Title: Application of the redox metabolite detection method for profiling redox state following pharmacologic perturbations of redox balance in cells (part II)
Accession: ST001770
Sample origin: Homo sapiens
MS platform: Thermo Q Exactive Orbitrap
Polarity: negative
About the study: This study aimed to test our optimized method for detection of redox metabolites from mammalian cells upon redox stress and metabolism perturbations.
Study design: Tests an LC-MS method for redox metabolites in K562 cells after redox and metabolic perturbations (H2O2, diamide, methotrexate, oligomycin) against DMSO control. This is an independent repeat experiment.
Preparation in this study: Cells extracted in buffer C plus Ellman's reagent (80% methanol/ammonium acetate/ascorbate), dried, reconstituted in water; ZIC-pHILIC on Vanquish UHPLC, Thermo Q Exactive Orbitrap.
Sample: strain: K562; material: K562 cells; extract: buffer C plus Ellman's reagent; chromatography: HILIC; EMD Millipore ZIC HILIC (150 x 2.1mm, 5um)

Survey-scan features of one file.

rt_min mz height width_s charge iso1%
9.00 348.107 2.0e6 9 1 13
9.00 85.030 1.8e6 15 1 5
9.00 161.046 1.5e6 26 - -
9.00 353.055 1.1e6 13 1 11
9.02 346.057 2.7e6 11 1 9
9.02 472.064 1.8e6 10 1 17
9.03 101.024 3.5e6 21 - -
9.03 127.051 1.6e6 6 - -
9.03 119.035 1.4e6 26 - -
9.05 331.072 4.4e7 14 1 12
9.05 272.089 3.0e6 16 - -
9.05 383.048 1.1e6 14 1 18
9.07 191.020 1.3e7 56 1 7
9.07 165.020 1.0e7 34 1 9
9.07 121.030 3.8e6 15 1 7
9.07 325.126 3.7e6 6 1 12
9.09 662.105 9.2e6 12 1 24
9.09 319.079 1.4e6 6 1 11
9.09 337.089 1.1e6 6 1 18
9.10 540.054 5.2e6 12 1 19
9.10 108.013 1.3e6 13 - -
9.14 145.062 1.1e8 13 1 6
9.14 127.051 8.0e6 11 1 6
9.14 371.084 1.7e6 8 1 12
9.18 787.122 1.1e6 11 - -
9.21 838.141 1.7e6 13 - -
9.25 124.007 9.4e7 15 1 2
9.25 87.009 8.2e6 9 - -
9.25 456.087 3.1e6 27 1 21
9.25 189.004 1.7e6 26 - -
9.25 365.037 1.3e6 24 1 37
9.27 249.022 4.6e6 11 1 1
9.28 131.046 8.9e6 15 - -
9.28 322.022 1.8e6 21 - -
9.28 271.004 1.5e6 20 - -
9.28 175.003 1.3e6 9 - -
9.30 300.040 4.3e7 12 1 9
9.32 351.058 1.0e8 17 1 14
9.32 115.004 8.0e7 19 1 4
9.32 175.017 1.9e7 11 - -
9.32 175.018 1.6e7 17 - -
9.32 174.017 8.1e6 24 - -
9.32 175.014 7.7e6 13 - -
9.32 175.037 4.2e6 6 - -
9.32 499.052 2.0e6 11 - -
9.32 113.036 1.5e6 15 - -
9.32 73.029 1.1e6 24 - -
9.35 175.025 3.1e9 19 1 7
9.35 71.014 4.9e6 13 - -
9.35 375.003 1.4e6 16 1 9
9.35 175.341 1.2e6 15 - -
9.39 113.024 4.6e6 19 - -
9.39 174.999 2.8e6 15 - -
9.43 127.004 4.9e6 17 - -
9.43 175.089 2.0e6 13 - -
9.44 373.040 5.9e6 19 - -
9.46 359.043 8.4e6 20 1 18
9.46 175.039 2.0e6 9 - -
9.46 358.047 1.9e6 21 - -
9.46 112.988 1.3e6 30 - -
9.48 254.991 4.4e6 7 1 7
9.48 315.013 1.4e6 6 1 3
9.52 406.009 2.1e6 11 1 18
9.57 367.053 8.8e6 11 1 11
9.57 534.123 2.9e6 8 1 20
9.57 121.030 2.7e6 13 - -
9.57 390.081 2.2e6 10 1 12
9.57 385.063 2.1e6 14 1 13
9.57 134.047 2.0e6 13 - -
9.57 209.031 2.0e6 17 - -
9.60 165.020 1.0e7 43 1 8
9.60 78.959 1.7e6 6 - -
9.64 214.049 9.5e6 13 1 6
9.64 74.025 4.7e6 11 - -
9.64 104.035 3.9e6 11 - -
9.64 130.051 2.0e6 6 - -
9.64 89.024 2.0e6 26 - -
9.64 91.022 1.2e6 28 - -
9.68 244.059 2.4e7 13 1 7
9.68 102.056 4.3e6 6 1 7
9.68 280.036 3.8e6 10 1 4
9.68 78.959 3.8e6 11 - -
9.68 122.985 2.8e6 15 - -
9.68 168.043 1.9e6 15 - -
9.68 154.028 1.1e6 15 - -
9.68 427.126 1.1e6 11 1 11
9.68 358.092 1.1e6 13 1 15
9.71 146.046 1.2e8 11 1 5
9.71 96.970 2.8e7 15 - -
9.71 182.059 2.7e7 15 1 5
9.71 128.035 1.4e7 11 1 6
9.71 329.113 4.3e6 9 1 10
9.71 152.012 1.9e6 13 - -
9.75 174.041 1.4e8 13 1 6
9.75 130.051 5.9e6 9 1 6
9.75 350.074 4.1e6 13 1 14
9.75 114.020 1.4e6 13 - -
9.78 132.030 1.8e6 6 - -
9.82 121.030 2.5e6 6 - -
9.85 686.125 2.0e6 14 1 28
9.91 503.055 6.8e7 12 1 19
9.91 304.061 3.1e7 13 1 10
9.91 272.054 1.1e6 11 - -
9.93 153.997 2.5e7 15 1 6
9.93 132.030 1.8e7 11 1 5
9.93 385.063 1.4e6 23 - -
9.93 251.024 1.2e6 12 2 26
9.94 347.039 2.7e6 10 1 10
9.96 171.007 1.0e7 11 1 4
10.00 394.966 2.1e6 4 1 13
10.03 426.023 5.6e6 15 1 11
10.10 210.029 2.0e7 11 1 4
10.10 78.959 5.0e6 11 - -
10.10 135.030 4.7e6 28 - -
10.10 421.065 4.0e6 9 1 8
10.10 117.019 2.7e6 6 - -
10.10 121.030 2.1e6 37 - -
10.10 192.018 2.0e6 11 - -
10.10 89.024 1.6e6 35 - -
10.14 277.944 1.6e7 13 1 7
10.18 606.076 3.8e7 13 1 19
10.18 117.019 7.5e6 9 1 5
10.18 302.534 4.3e6 13 1 5
10.18 613.143 1.4e6 13 1 28
10.18 273.038 1.4e6 15 1 8
10.25 361.018 3.8e6 10 1 9
10.25 168.991 2.3e6 13 - -
10.36 209.031 3.0e6 41 1 7
10.39 191.020 1.4e7 45 1 7
10.39 147.030 1.0e7 28 1 5
10.39 87.009 2.8e6 20 1 4
10.43 129.019 7.3e6 28 - -
10.43 145.014 3.9e6 13 1 6
10.43 101.024 2.1e6 17 1 4
10.43 401.058 1.2e6 17 - -
10.43 383.048 1.2e6 17 1 13
10.50 163.025 2.0e6 15 1 6
10.50 75.009 1.4e6 15 - -
10.57 78.959 3.7e6 7 - -
10.57 229.012 2.4e6 17 1 5
10.57 326.989 1.1e6 7 1 6
10.61 245.972 7.3e6 11 1 7
10.65 96.970 4.7e7 17 1 0
10.65 414.847 3.2e6 13 1 5
10.65 512.823 2.6e6 14 1 6
10.68 194.947 3.8e7 19 1 0
10.68 176.936 2.5e7 19 1 0
10.68 292.924 6.7e6 18 - -
10.68 105.019 1.9e6 11 - -
10.68 158.926 1.4e6 22 - -
10.72 221.060 2.9e6 12 1 7
10.72 333.060 2.1e6 12 1 11
10.76 314.906 2.7e6 19 - -
10.76 412.883 1.9e6 18 - -
10.79 133.014 5.7e7 13 1 5
10.79 115.004 5.9e6 11 1 4
10.79 168.991 2.5e6 13 - -
10.79 216.929 1.3e6 22 - -
10.79 89.024 1.1e6 35 - -
10.83 179.056 6.2e7 13 1 7
10.83 96.970 2.8e7 9 - -
10.83 259.023 6.1e6 21 - -
10.83 161.046 3.5e6 13 1 7
10.83 277.033 3.2e6 9 1 6
10.83 357.000 3.0e6 18 1 8
10.83 480.983 2.1e6 18 1 14
10.83 266.968 1.2e6 12 1 3
10.86 289.033 3.7e6 12 1 7
10.86 105.019 3.0e6 11 1 3
10.86 445.054 2.6e6 11 1 12
10.86 387.011 1.3e6 10 1 7
10.97 505.989 6.3e7 14 1 12
10.99 426.023 7.0e6 14 1 11
10.99 527.957 5.0e6 15 1 28
10.99 263.475 3.7e6 14 2 24
11.08 565.049 2.7e7 15 1 17
11.08 402.996 2.0e6 17 1 11
11.08 282.020 1.4e6 12 1 4
11.12 135.030 4.4e7 24 1 5
11.12 207.015 1.2e7 22 1 7
11.12 423.023 6.9e6 13 1 14
11.12 422.027 1.7e6 13 - -
11.15 94.981 1.1e6 22 - -
11.19 128.035 1.7e6 13 - -
11.19 319.044 1.2e6 19 1 9
11.30 259.023 9.3e6 11 1 7
11.30 425.081 1.7e6 13 1 15
11.30 357.000 1.2e6 11 1 7
11.32 303.084 4.6e6 11 1 11
11.32 401.061 1.1e6 11 1 14
11.33 285.073 1.2e6 11 1 13
11.33 133.014 1.1e6 9 - -
11.41 184.986 5.6e6 22 1 3
11.41 393.008 2.7e6 16 1 11
11.41 94.981 1.1e6 9 - -
11.44 261.949 1.5e6 16 1 7
11.55 118.999 1.5e6 15 - -
11.66 128.035 1.6e6 20 - -
11.77 166.975 4.0e6 13 1 4
11.83 611.148 1.7e6 13 1 27
11.84 209.031 2.2e6 28 1 7
11.88 165.041 2.9e6 31 1 6
11.88 88.988 2.8e6 7 - -
12.02 96.960 9.9e6 7 - -
12.06 482.962 1.5e7 17 - -
12.06 504.930 1.5e6 16 1 20
12.10 402.996 1.3e6 15 - -
12.12 483.965 1.6e6 16 - -
12.13 96.960 3.2e7 13 1 0
12.13 194.928 2.8e7 13 1 0
12.13 216.910 2.0e6 15 - -
12.17 173.009 2.4e6 15 1 7
12.21 129.019 1.7e6 17 1 6
12.28 338.989 9.2e6 24 1 7
12.31 191.020 2.8e7 35 1 7
12.31 111.009 2.0e6 15 1 5
12.31 96.970 1.8e6 59 - -
12.31 216.981 1.2e6 13 1 8
12.39 481.978 4.0e6 17 1 10
12.50 123.999 1.1e6 17 - -
12.64 108.004 2.6e6 9 - -
12.71 198.986 2.8e6 11 - -
12.75 197.987 5.2e8 20 1 7
12.75 153.997 5.9e7 20 1 6
12.75 106.996 1.1e7 20 1 6
12.75 152.989 8.0e6 17 1 5
12.75 108.004 4.2e6 13 1 6
12.75 122.991 3.2e6 17 1 9
12.75 151.994 2.9e6 17 - -
12.75 110.991 1.4e6 17 - -
12.75 418.963 1.3e6 14 1 23
12.79 123.999 7.8e6 15 1 7
12.79 197.995 2.5e6 13 - -
12.79 219.969 1.2e6 26 - -
12.89 197.998 1.7e6 22 - -
13.04 579.029 4.5e6 13 1 18
13.08 216.015 1.1e6 22 1 8
13.11 521.984 2.6e6 20 1 13
13.29 96.970 1.1e6 18 - -
13.29 94.981 1.1e6 20 - -
13.55 175.025 5.1e6 94 1 7
13.55 145.098 2.9e6 17 1 7
13.59 121.030 1.1e6 31 - -
13.59 94.981 1.1e6 24 - -
13.59 128.035 1.1e6 13 - -
13.66 320.063 1.1e7 11 1 11
13.66 302.052 4.6e6 11 1 12
13.91 128.035 1.1e6 11 - -
14.13 347.217 3.2e6 19 1 14
14.13 369.199 2.7e6 31 - -
14.15 521.328 4.9e6 18 1 21
14.15 695.444 2.3e6 16 1 29
14.17 173.105 5.6e7 22 1 7
14.17 131.083 1.0e7 22 1 5
14.17 156.078 1.3e6 22 1 7
14.24 94.981 1.1e6 22 - -
14.38 195.087 1.1e6 48 1 7
15.66 410.961 2.8e6 21 - -
18.54 100.986 1.1e6 15 - -
18.94 228.932 7.8e7 23 1 2
18.94 294.904 4.6e7 22 1 4
18.94 334.897 4.4e7 22 1 4
18.94 400.869 4.2e7 20 - -
18.94 162.960 3.3e7 28 1 2
18.94 440.861 2.0e7 20 1 5
18.94 347.886 1.2e7 19 1 5
18.94 824.729 6.0e6 21 1 11
18.94 718.765 2.5e6 21 1 11
18.94 348.388 1.3e6 18 2 48
18.94 314.900 1.1e6 17 - -
18.94 738.761 1.1e6 17 - -
18.96 506.832 1.1e7 19 1 6
18.96 367.883 1.1e7 18 - -
18.96 612.799 9.5e6 18 - -
18.96 632.795 1.8e6 16 1 11
18.96 685.779 1.5e6 19 1 10
18.97 188.939 7.9e7 26 1 2
18.97 122.968 5.6e7 28 1 1
18.97 100.986 2.4e7 30 - -
18.97 206.950 1.4e7 28 1 3
18.97 140.978 1.2e7 21 - -
18.97 268.924 8.1e6 22 - -
18.97 546.825 6.0e6 19 1 6
18.97 184.968 5.1e6 28 - -
18.97 930.694 3.0e6 21 1 12
18.97 144.976 2.4e6 34 - -
18.97 96.988 1.6e6 30 - -
18.97 665.781 1.5e6 18 1 13
18.99 579.812 1.8e6 17 1 18
19.01 166.958 1.1e7 28 1 3
19.01 312.914 6.7e6 24 - -
19.01 559.816 2.2e6 16 - -
19.01 401.872 2.1e6 20 - -
19.01 272.922 1.6e6 22 - -
19.19 91.022 1.1e6 41 - -
19.48 244.906 1.1e6 10 1 3
19.51 204.913 2.1e6 13 1 2
19.59 138.942 2.5e6 24 - -
19.59 154.916 2.3e6 7 - -
19.62 220.887 4.6e6 20 1 3
19.62 276.854 2.0e6 20 - -
19.69 72.970 7.9e6 15 - -
19.69 358.800 1.3e6 20 1 5
19.77 116.960 2.6e7 26 1 1
19.77 236.861 1.8e7 20 1 2
19.77 160.950 7.1e6 28 1 3
19.77 154.916 6.4e6 20 1 1
19.77 198.905 6.0e6 22 1 3
19.77 336.818 2.2e6 19 1 4
19.79 292.828 4.9e6 19 1 3
19.79 374.774 2.9e6 19 1 4
19.80 430.740 1.2e6 18 - -
19.88 72.970 8.1e6 11 - -
19.98 72.970 4.7e6 13 - -
